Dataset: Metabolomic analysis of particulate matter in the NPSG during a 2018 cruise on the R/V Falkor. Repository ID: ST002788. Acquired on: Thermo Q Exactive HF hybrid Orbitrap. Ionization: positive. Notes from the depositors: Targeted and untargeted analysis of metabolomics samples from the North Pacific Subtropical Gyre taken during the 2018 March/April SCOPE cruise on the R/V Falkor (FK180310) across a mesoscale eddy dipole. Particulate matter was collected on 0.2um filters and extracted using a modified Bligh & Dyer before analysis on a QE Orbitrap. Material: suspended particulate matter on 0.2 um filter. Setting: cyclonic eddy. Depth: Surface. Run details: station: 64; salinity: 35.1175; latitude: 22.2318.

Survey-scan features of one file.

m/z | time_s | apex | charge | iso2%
179.074 | 566 | 4.3e6 | 1 | -
117.055 | 569 | 3.9e5 | - | -
170.994 | 569 | 3.3e5 | - | -
245.113 | 572 | 1.2e6 | 1 | -
196.007 | 572 | 8.5e5 | - | -
156.984 | 572 | 5.3e5 | - | -
154.980 | 572 | 5.2e5 | - | -
198.011 | 572 | 4.5e5 | - | -
152.983 | 572 | 6.7e5 | - | -
269.105 | 574 | 4.4e5 | 1 | -
132.077 | 575 | 7.5e5 | 1 | -
258.110 | 576 | 2.2e6 | 1 | 2
212.095 | 577 | 1.9e6 | - | -
176.092 | 578 | 1.3e6 | 1 | -
182.033 | 582 | 1.3e6 | - | -
141.006 | 582 | 7.8e5 | 1 | 43
184.030 | 582 | 6.3e5 | - | -
93.074 | 582 | 5.7e5 | - | -
193.053 | 583 | 4.1e6 | 1 | 5
90.056 | 584 | 3.3e5 | - | -
206.103 | 585 | 3.1e5 | - | -
157.074 | 585 | 1.2e6 | 1 | -
111.069 | 586 | 4.2e5 | - | -
126.022 | 587 | 4.7e5 | - | -
303.119 | 590 | 4.8e5 | 1 | -
275.071 | 590 | 3.1e5 | - | -
209.048 | 592 | 2.6e6 | 1 | 4
80.948 | 592 | 2.5e6 | - | -
82.946 | 592 | 9.1e5 | - | -
87.092 | 592 | 8.0e5 | - | -
166.065 | 596 | 5.3e5 | - | -
171.113 | 596 | 4.0e5 | - | -
139.075 | 597 | 3.4e5 | - | -
147.076 | 598 | 6.3e6 | 1 | -
130.050 | 598 | 3.6e6 | 1 | -
84.045 | 598 | 8.7e5 | - | -
286.113 | 600 | 1.4e6 | 1 | -
291.069 | 600 | 7.9e5 | 1 | -
138.091 | 602 | 2.2e6 | - | -
152.071 | 602 | 5.5e5 | - | -
165.068 | 602 | 4.3e5 | - | -
62.061 | 603 | 5.5e6 | - | -
377.146 | 603 | 1.4e6 | - | -
365.106 | 603 | 1.1e6 | 1 | -
312.041 | 603 | 1.1e6 | - | -
372.190 | 603 | 8.0e5 | - | -
360.150 | 604 | 6.2e5 | 1 | -
333.129 | 605 | 2.4e6 | 1 | -
113.108 | 608 | 4.4e5 | - | -
90.056 | 611 | 7.2e5 | - | -
100.076 | 611 | 4.7e5 | - | -
104.071 | 616 | 1.3e6 | - | -
309.041 | 617 | 4.2e5 | - | -
353.056 | 638 | 5.0e5 | 1 | -
367.094 | 641 | 1.3e6 | 1 | -
148.060 | 652 | 3.1e6 | 1 | -
130.050 | 652 | 7.0e5 | 1 | -
84.045 | 652 | 5.2e5 | - | -
124.044 | 655 | 3.7e5 | - | -
372.190 | 658 | 5.9e5 | - | -
377.146 | 659 | 3.7e5 | - | -
164.067 | 664 | 3.9e6 | - | -
123.041 | 667 | 8.4e6 | - | -
141.051 | 667 | 1.6e6 | - | -
125.038 | 667 | 1.2e6 | - | -
134.045 | 669 | 3.3e5 | - | -
198.040 | 676 | 3.9e5 | 1 | -
181.031 | 676 | 3.1e5 | - | -
124.041 | 693 | 1.1e6 | - | -
128.954 | 713 | 1.6e7 | - | -
234.918 | 713 | 1.8e6 | - | -
128.954 | 719 | 1.4e7 | - | -
62.982 | 719 | 2.9e6 | - | -
168.946 | 719 | 2.7e6 | - | -
87.092 | 719 | 1.4e6 | - | -
234.918 | 719 | 1.1e6 | - | -
89.072 | 719 | 3.1e5 | - | -
128.954 | 738 | 3.0e7 | - | -
168.946 | 738 | 3.8e6 | - | -
234.918 | 738 | 3.7e6 | - | -
62.982 | 738 | 3.3e6 | - | -
87.092 | 738 | 2.0e6 | - | -
122.007 | 738 | 7.3e5 | 1 | 17
186.944 | 738 | 7.2e5 | 1 | 17
89.072 | 738 | 5.4e5 | - | -
120.973 | 738 | 5.3e5 | 1 | 16
111.092 | 738 | 5.3e5 | - | -
226.937 | 738 | 3.6e5 | - | -
97.077 | 738 | 3.4e5 | - | -
85.077 | 738 | 3.3e5 | - | -
82.014 | 742 | 5.4e5 | - | -
128.954 | 745 | 8.7e6 | - | -
234.918 | 745 | 1.3e6 | - | -
62.061 | 747 | 4.1e6 | 1 | -
100.025 | 764 | 5.3e5 | - | -
97.992 | 765 | 1.0e6 | - | -
139.018 | 766 | 1.2e6 | - | -
312.041 | 773 | 9.2e5 | - | -
296.046 | 775 | 1.4e6 | - | -
115.076 | 775 | 3.4e5 | - | -
338.342 | 778 | 9.0e5 | 1 | -
218.975 | 785 | 5.1e5 | - | -
202.997 | 786 | 1.9e6 | 1 | -
276.964 | 786 | 1.4e6 | - | -
221.008 | 786 | 7.5e5 | 1 | -
246.021 | 787 | 3.3e5 | - | -
593.003 | 791 | 3.2e6 | - | -
465.926 | 791 | 2.9e6 | 1 | 31
707.998 | 791 | 2.2e6 | 1 | 29
391.958 | 791 | 1.5e6 | 1 | 27
822.991 | 791 | 1.1e6 | 1 | 33
695.914 | 791 | 8.7e5 | 1 | 49
317.991 | 791 | 6.4e5 | - | -
582.916 | 791 | 4.0e5 | 1 | 17
810.908 | 791 | 3.4e5 | - | -
367.971 | 791 | 3.2e5 | - | -
248.022 | 792 | 8.8e6 | - | -
363.015 | 792 | 3.9e6 | - | -
478.010 | 792 | 3.1e6 | 1 | 16
230.995 | 792 | 2.0e6 | - | -
594.999 | 792 | 7.4e5 | 1 | -
365.011 | 792 | 5.3e5 | - | -
368.942 | 792 | 3.7e5 | 1 | -
294.975 | 792 | 3.3e5 | 1 | -
133.028 | 793 | 1.8e7 | - | -
580.920 | 793 | 1.0e6 | - | -
366.909 | 793 | 5.6e5 | - | -
765.495 | 793 | 4.0e5 | 1 | -
650.501 | 793 | 3.9e5 | 1 | 20
350.932 | 794 | 1.1e6 | 1 | 26
135.024 | 794 | 8.3e5 | - | -
250.018 | 794 | 8.2e5 | - | -
292.942 | 794 | 6.7e5 | - | -
481.903 | 794 | 4.6e5 | - | -
594.002 | 794 | 3.6e5 | - | -
250.988 | 807 | 1.6e7 | 1 | -
244.024 | 807 | 2.3e6 | - | -
265.003 | 807 | 1.4e6 | - | -
268.014 | 807 | 1.1e6 | - | -
260.001 | 807 | 6.0e5 | - | -
282.279 | 807 | 3.8e5 | 1 | -
292.014 | 807 | 3.2e5 | - | -
262.888 | 813 | 5.3e6 | - | -
142.939 | 817 | 1.3e7 | - | -
128.954 | 817 | 8.4e6 | - | -
262.888 | 817 | 5.4e6 | - | -
137.983 | 817 | 3.2e6 | - | -
204.913 | 817 | 2.5e6 | - | -
62.982 | 817 | 2.3e6 | - | -
183.965 | 817 | 1.4e6 | - | -
257.932 | 817 | 1.4e6 | - | -
252.977 | 817 | 1.0e6 | - | -
270.885 | 817 | 1.0e6 | - | -
240.906 | 817 | 8.8e5 | - | -
234.918 | 817 | 6.5e5 | - | -
224.979 | 817 | 5.7e5 | 1 | -
144.934 | 817 | 5.6e5 | - | -
310.877 | 817 | 5.4e5 | - | -
64.016 | 817 | 4.4e5 | - | -
235.950 | 819 | 3.3e5 | - | -
144.982 | 822 | 2.3e6 | - | -
146.980 | 822 | 1.0e6 | - | -
353.936 | 822 | 8.9e5 | - | -
227.128 | 822 | 4.1e5 | 1 | -
355.934 | 822 | 3.8e5 | - | -
223.977 | 822 | 3.7e5 | - | -
87.092 | 831 | 1.2e6 | - | -
62.982 | 831 | 9.5e5 | - | -
89.071 | 831 | 3.6e5 | - | -
128.954 | 832 | 5.6e6 | - | -
164.921 | 832 | 3.5e6 | - | -
262.888 | 832 | 1.4e6 | - | -
111.092 | 832 | 5.5e5 | - | -
382.837 | 832 | 4.1e5 | - | -
97.076 | 832 | 3.8e5 | - | -
126.103 | 832 | 3.6e5 | - | -
124.087 | 832 | 3.3e5 | - | -
169.086 | 833 | 7.9e5 | - | -
183.102 | 833 | 4.0e5 | - | -
72.081 | 838 | 3.1e5 | - | -
74.097 | 839 | 9.3e5 | 1 | -
95.086 | 841 | 4.3e5 | - | -
97.065 | 842 | 7.5e5 | 1 | -
118.065 | 844 | 4.4e5 | - | -
109.065 | 844 | 3.7e5 | 1 | -
109.102 | 844 | 3.4e5 | 1 | -
123.081 | 845 | 1.5e6 | 1 | -
111.081 | 846 | 6.1e5 | - | -
312.041 | 851 | 8.1e5 | - | -
296.046 | 856 | 1.9e6 | - | -
128.954 | 857 | 1.6e7 | - | -
62.982 | 857 | 1.3e6 | - | -
164.921 | 857 | 1.2e6 | - | -
204.913 | 857 | 5.5e5 | - | -
104.071 | 859 | 3.5e5 | - | -
128.954 | 869 | 1.0e7 | - | -
62.982 | 869 | 3.8e6 | - | -
87.092 | 869 | 1.7e6 | - | -
164.921 | 869 | 1.2e6 | - | -
142.939 | 869 | 1.1e6 | - | -
89.071 | 869 | 5.2e5 | - | -
103.087 | 869 | 4.1e5 | - | -
120.972 | 869 | 3.9e5 | - | -
64.016 | 869 | 3.4e5 | - | -
186.944 | 869 | 3.3e5 | - | -
75.056 | 869 | 3.1e5 | - | -
128.954 | 877 | 1.0e7 | - | -
164.921 | 877 | 1.4e6 | - | -
204.913 | 877 | 5.5e5 | - | -
126.103 | 877 | 3.7e5 | - | -
97.076 | 877 | 3.6e5 | - | -
186.944 | 877 | 3.4e5 | - | -
125.038 | 899 | 9.7e5 | - | -
128.954 | 905 | 1.9e6 | - | -
62.982 | 905 | 8.9e5 | - | -
128.954 | 925 | 1.6e7 | - | -
164.921 | 925 | 7.2e5 | - | -
186.944 | 925 | 4.0e5 | - | -
170.068 | 943 | 5.0e5 | - | -
128.954 | 946 | 9.0e6 | - | -
62.982 | 946 | 2.0e6 | - | -
168.946 | 946 | 1.8e6 | - | -
164.921 | 946 | 4.9e5 | - | -
166.065 | 956 | 4.0e5 | - | -
80.050 | 984 | 3.9e5 | - | -
124.041 | 987 | 8.2e5 | - | -
82.014 | 988 | 4.6e5 | - | -
128.954 | 1002 | 2.0e7 | - | -
186.944 | 1002 | 6.6e5 | - | -
164.921 | 1002 | 4.4e5 | - | -
141.051 | 1007 | 1.6e6 | - | -
128.954 | 1010 | 2.9e7 | - | -
175.119 | 1010 | 1.6e6 | 1 | -
62.982 | 1010 | 1.1e6 | - | -
186.944 | 1010 | 7.4e5 | 1 | 15
164.921 | 1010 | 6.5e5 | - | -
226.937 | 1010 | 3.4e5 | - | -
204.913 | 1010 | 3.3e5 | - | -
97.076 | 1010 | 3.2e5 | - | -
128.954 | 1052 | 2.2e7 | - | -
62.982 | 1052 | 1.9e6 | - | -
168.946 | 1052 | 1.7e6 | - | -
318.901 | 1052 | 3.9e5 | - | -
226.937 | 1052 | 3.6e5 | - | -
139.018 | 1077 | 1.6e6 | - | -
97.992 | 1103 | 1.6e6 | - | -
100.025 | 1130 | 6.7e5 | - | -
96.958 | 1164 | 3.5e5 | - | -
122.007 | 1166 | 9.5e5 | - | -
61.040 | 1168 | 8.4e5 | - | -
118.087 | 1168 | 1.2e6 | - | -
120.973 | 1169 | 9.4e5 | 1 | 15
62.061 | 1172 | 2.2e6 | - | -
202.922 | 1174 | 9.9e5 | - | -
186.944 | 1176 | 2.0e6 | 1 | -
162.929 | 1176 | 5.7e5 | - | -
64.017 | 1179 | 2.4e6 | - | -
292.908 | 1179 | 1.5e6 | - | -
268.893 | 1180 | 7.4e5 | - | -
114.092 | 1180 | 3.8e5 | - | -
94.046 | 1181 | 6.6e5 | - | -
122.097 | 1183 | 1.3e6 | - | -
118.087 | 1183 | 1.1e6 | - | -
358.880 | 1184 | 9.7e5 | 1 | -
398.873 | 1184 | 6.3e5 | 1 | -
226.937 | 1185 | 1.4e6 | - | -
374.858 | 1185 | 4.2e5 | - | -
123.041 | 1186 | 1.3e6 | - | -
272.970 | 1187 | 6.1e5 | - | -
308.886 | 1187 | 4.9e5 | - | -
62.061 | 1193 | 1.8e6 | - | -
464.844 | 1194 | 7.4e5 | 1 | -
62.061 | 1203 | 1.6e6 | - | -
129.333 | 1204 | 4.5e5 | - | -
570.809 | 1207 | 3.3e5 | - | -
83.061 | 1209 | 8.2e5 | - | -
78.956 | 1210 | 1.1e6 | - | -
146.926 | 1212 | 9.0e5 | - | -
754.785 | 1212 | 3.7e5 | - | -
224.913 | 1212 | 3.2e5 | - | -
62.061 | 1214 | 1.6e6 | - | -
78.956 | 1214 | 1.3e6 | - | -
184.920 | 1216 | 1.9e6 | - | -
334.874 | 1216 | 1.4e6 | - | -
128.576 | 1216 | 4.5e5 | - | -
268.902 | 1216 | 3.2e5 | - | -
625.801 | 1217 | 3.6e5 | - | -
144.928 | 1218 | 1.1e7 | - | -
250.892 | 1218 | 4.7e6 | - | -
290.884 | 1218 | 4.6e6 | 1 | -
502.814 | 1218 | 7.8e5 | - | -
312.892 | 1218 | 7.0e5 | - | -
440.840 | 1218 | 6.9e5 | - | -
396.874 | 1218 | 5.9e5 | - | -
546.802 | 1218 | 4.0e5 | - | -
816.786 | 1218 | 3.9e5 | - | -
608.802 | 1218 | 3.7e5 | - | -
356.856 | 1219 | 2.5e6 | - | -
396.849 | 1219 | 2.0e6 | - | -
542.857 | 1219 | 8.4e5 | - | -
568.785 | 1219 | 7.5e5 | - | -
480.857 | 1219 | 6.5e5 | - | -
135.102 | 1219 | 5.9e5 | - | -
732.804 | 1219 | 5.7e5 | - | -
252.890 | 1219 | 3.8e5 | - | -
62.061 | 1222 | 1.3e6 | - | -
608.777 | 1223 | 3.5e5 | - | -
462.821 | 1224 | 1.2e6 | - | -
129.332 | 1224 | 3.4e5 | - | -
710.822 | 1226 | 3.8e5 | - | -
652.766 | 1226 | 3.2e5 | - | -
502.838 | 1227 | 7.1e5 | - | -
418.857 | 1228 | 8.6e5 | - | -
524.821 | 1228 | 4.5e5 | - | -
62.061 | 1231 | 1.4e6 | - | -
625.802 | 1232 | 4.8e5 | - | -
586.821 | 1234 | 4.9e5 | - | -
626.840 | 1234 | 3.6e5 | - | -
692.785 | 1234 | 3.5e5 | - | -
564.840 | 1235 | 7.3e5 | - | -
630.785 | 1235 | 3.5e5 | - | -
62.061 | 1238 | 1.3e6 | - | -
625.800 | 1241 | 4.9e5 | - | -
130.958 | 1244 | 2.6e6 | - | -
330.877 | 1244 | 3.6e5 | - | -
640.835 | 1249 | 4.5e5 | - | -
342.887 | 1250 | 9.3e5 | - | -
509.850 | 1250 | 4.9e5 | - | -
611.869 | 1251 | 4.7e5 | - | -
801.314 | 1251 | 7.3e5 | - | -
625.800 | 1251 | 5.8e5 | - | -
808.800 | 1252 | 5.3e5 | - | -
612.869 | 1252 | 3.3e5 | - | -
129.333 | 1257 | 4.0e5 | - | -
728.323 | 1259 | 8.5e5 | - | -
799.780 | 1259 | 3.1e5 | - | -
275.914 | 1259 | 2.3e6 | - | -
687.803 | 1259 | 8.6e5 | - | -
865.287 | 1259 | 3.5e5 | - | -
403.886 | 1260 | 8.1e5 | - | -
793.767 | 1260 | 5.4e5 | - | -
381.878 | 1261 | 1.3e6 | - | -
426.869 | 1261 | 4.1e5 | - | -
169.980 | 1262 | 9.1e5 | - | -
448.850 | 1262 | 5.0e5 | - | -
209.973 | 1262 | 3.9e5 | - | -
718.835 | 1262 | 3.5e5 | - | -
812.805 | 1264 | 4.7e5 | - | -
717.833 | 1266 | 1.2e6 | - | -
771.785 | 1266 | 8.0e5 | - | -
740.784 | 1266 | 6.3e5 | - | -
728.824 | 1266 | 6.1e5 | - | -
695.852 | 1266 | 5.5e5 | - | -
636.794 | 1266 | 4.4e6 | - | -
658.775 | 1266 | 4.2e6 | - | -
341.886 | 1266 | 1.8e6 | - | -
665.821 | 1266 | 1.7e6 | - | -
747.831 | 1266 | 1.7e6 | - | -
605.793 | 1266 | 9.6e5 | - | -
425.868 | 1266 | 7.5e5 | - | -
855.767 | 1266 | 5.3e5 | - | -
711.757 | 1266 | 4.4e5 | - | -
572.852 | 1266 | 4.2e5 | - | -
811.804 | 1267 | 2.5e6 | - | -
208.939 | 1268 | 8.1e6 | - | -
592.803 | 1268 | 3.6e6 | - | -
778.831 | 1268 | 3.0e6 | 1 | 5
864.785 | 1268 | 1.4e6 | - | -
862.814 | 1268 | 1.3e6 | 1 | -
873.805 | 1268 | 8.9e5 | - | -
398.885 | 1268 | 7.9e5 | - | -
645.812 | 1268 | 7.7e5 | - | -
602.349 | 1268 | 5.6e5 | - | -
854.296 | 1268 | 5.6e5 | - | -
886.766 | 1268 | 5.0e5 | - | -
885.798 | 1268 | 4.7e5 | - | -
550.870 | 1268 | 4.6e5 | - | -
832.314 | 1268 | 3.4e5 | - | -
844.776 | 1269 | 1.3e6 | - | -
831.814 | 1269 | 1.1e6 | - | -
157.084 | 1269 | 9.8e5 | - | -
487.868 | 1269 | 7.8e5 | 1 | -
593.833 | 1269 | 4.3e5 | - | -
699.797 | 1269 | 3.5e5 | - | -
709.785 | 1272 | 7.0e5 | - | -
252.928 | 1273 | 5.9e6 | - | -
314.903 | 1273 | 5.4e6 | 1 | -
758.822 | 1273 | 3.7e6 | - | -
276.915 | 1273 | 1.6e6 | - | -
698.766 | 1273 | 1.2e6 | - | -
435.856 | 1273 | 8.2e5 | - | -
549.869 | 1273 | 7.9e5 | - | -
644.341 | 1273 | 6.6e5 | 2 | -
770.814 | 1273 | 5.2e5 | - | -
615.814 | 1273 | 4.2e5 | - | -
128.954 | 1274 | 4.3e8 | 1 | 1
234.918 | 1274 | 1.1e8 | 1 | 1
274.910 | 1274 | 9.1e7 | - | -
168.946 | 1274 | 5.6e7 | 1 | -
340.882 | 1274 | 5.0e7 | - | -
